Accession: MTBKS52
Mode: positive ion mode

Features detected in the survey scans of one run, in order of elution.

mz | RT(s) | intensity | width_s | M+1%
154.991 | 397 | 1.6e1 | 4 | -
169.979 | 398 | 2.0e1 | 7 | -
141.962 | 398 | 4.3e1 | 20 | -
139.993 | 398 | 1.5e1 | 8 | -
159.967 | 399 | 1.2e1 | 7 | -
303.884 | 400 | 1.0e1 | 3 | -
241.897 | 404 | 8.1e0 | 6 | -
110.022 | 404 | 2.0e1 | 6 | -
111.988 | 405 | 2.6e1 | 22 | -
169.984 | 406 | 2.1e1 | 3 | -
158.007 | 406 | 2.6e1 | 12 | -
143.969 | 406 | 9.1e0 | 8 | -
156.974 | 407 | 1.5e1 | 11 | -
182.990 | 407 | 1.1e1 | 5 | -
115.968 | 408 | 1.8e1 | 6 | -
112.959 | 408 | 1.7e1 | 8 | -
149.958 | 408 | 1.1e1 | 4 | -
102.013 | 409 | 1.2e1 | 9 | -
145.931 | 409 | 1.2e1 | 8 | -
154.988 | 410 | 1.5e1 | 4 | -
241.887 | 410 | 1.2e1 | 5 | -
130.014 | 412 | 1.9e1 | 7 | -
117.936 | 413 | 1.1e1 | 12 | -
100.508 | 414 | 1.3e1 | 11 | -
111.518 | 414 | 9.1e0 | 4 | -
171.996 | 415 | 1.6e1 | 9 | -
140.995 | 416 | 1.0e1 | 3 | -
447.093 | 417 | 9.1e0 | 4 | -
241.893 | 417 | 1.4e1 | 6 | -
159.968 | 418 | 1.5e1 | 6 | -
114.976 | 419 | 1.1e1 | 4 | -
112.520 | 419 | 1.1e1 | 4 | -
143.957 | 420 | 1.2e1 | 3 | -
599.308 | 421 | 2.4e1 | 3 | -
145.932 | 421 | 1.6e1 | 10 | -
498.140 | 422 | 3.2e1 | 3 | -
141.961 | 422 | 3.9e1 | 3 | -
258.883 | 422 | 9.0e0 | 4 | -
159.970 | 423 | 1.2e1 | 4 | -
169.980 | 423 | 1.5e1 | 8 | -
114.970 | 424 | 8.4e0 | 5 | -
199.993 | 424 | 9.3e0 | 5 | -
102.014 | 425 | 1.2e1 | 10 | -
186.962 | 425 | 5.0e1 | 15 | -
111.984 | 425 | 3.1e1 | 11 | -
112.018 | 426 | 3.4e1 | 62 | -
139.990 | 426 | 1.6e1 | 7 | -
385.164 | 430 | 5.4e1 | 3 | -
307.092 | 430 | 5.2e1 | 3 | -
257.194 | 430 | 5.1e1 | 2 | -
708.376 | 430 | 4.1e1 | 3 | -
177.129 | 430 | 3.9e1 | 4 | -
135.119 | 430 | 2.8e1 | 3 | -
717.374 | 430 | 1.9e1 | 3 | -
159.965 | 430 | 1.0e1 | 4 | -
159.121 | 430 | 5.2e1 | 3 | -
1092.525 | 430 | 2.4e1 | 2 | -
167.144 | 430 | 2.0e1 | 3 | -
107.084 | 430 | 9.9e0 | 3 | -
213.156 | 431 | 4.2e1 | 4 | -
679.447 | 431 | 2.8e1 | 4 | -
115.970 | 431 | 1.5e1 | 8 | -
117.941 | 431 | 8.4e0 | 5 | -
171.998 | 432 | 1.7e1 | 5 | -
158.009 | 433 | 2.1e1 | 4 | -
100.509 | 434 | 1.7e1 | 5 | -
112.521 | 434 | 9.1e0 | 3 | -
111.520 | 435 | 1.0e1 | 10 | -
130.011 | 436 | 1.7e1 | 9 | -
143.968 | 436 | 9.1e0 | 8 | -
143.038 | 436 | 9.1e0 | 4 | -
154.992 | 437 | 2.1e1 | 7 | -
115.967 | 437 | 1.8e1 | 13 | -
171.996 | 437 | 1.7e1 | 6 | -
169.980 | 437 | 1.6e1 | 8 | -
659.143 | 437 | 1.4e1 | 2 | -
112.960 | 438 | 1.7e1 | 3 | -
114.972 | 438 | 8.9e0 | 4 | -
140.999 | 439 | 1.4e1 | 4 | -
143.961 | 439 | 1.2e1 | 5 | -
156.971 | 439 | 1.1e1 | 5 | -
126.960 | 439 | 9.1e0 | 5 | -
158.006 | 440 | 2.7e1 | 19 | -
169.980 | 441 | 1.9e1 | 17 | -
182.988 | 441 | 1.5e1 | 4 | -
117.942 | 441 | 1.3e1 | 5 | -
114.974 | 442 | 1.2e1 | 9 | -
145.946 | 443 | 1.0e1 | 3 | -
226.181 | 443 | 3.1e1 | 4 | -
102.014 | 443 | 1.3e1 | 5 | -
182.973 | 444 | 1.5e1 | 5 | -
396.222 | 445 | 2.0e1 | 2 | -
111.986 | 445 | 3.0e1 | 10 | -
139.992 | 446 | 1.3e1 | 3 | -
102.018 | 447 | 1.1e1 | 4 | -
139.990 | 448 | 1.4e1 | 6 | -
186.961 | 449 | 5.4e1 | 18 | -
159.972 | 449 | 1.7e1 | 6 | -
100.512 | 449 | 1.2e1 | 7 | -
182.985 | 450 | 1.1e1 | 5 | -
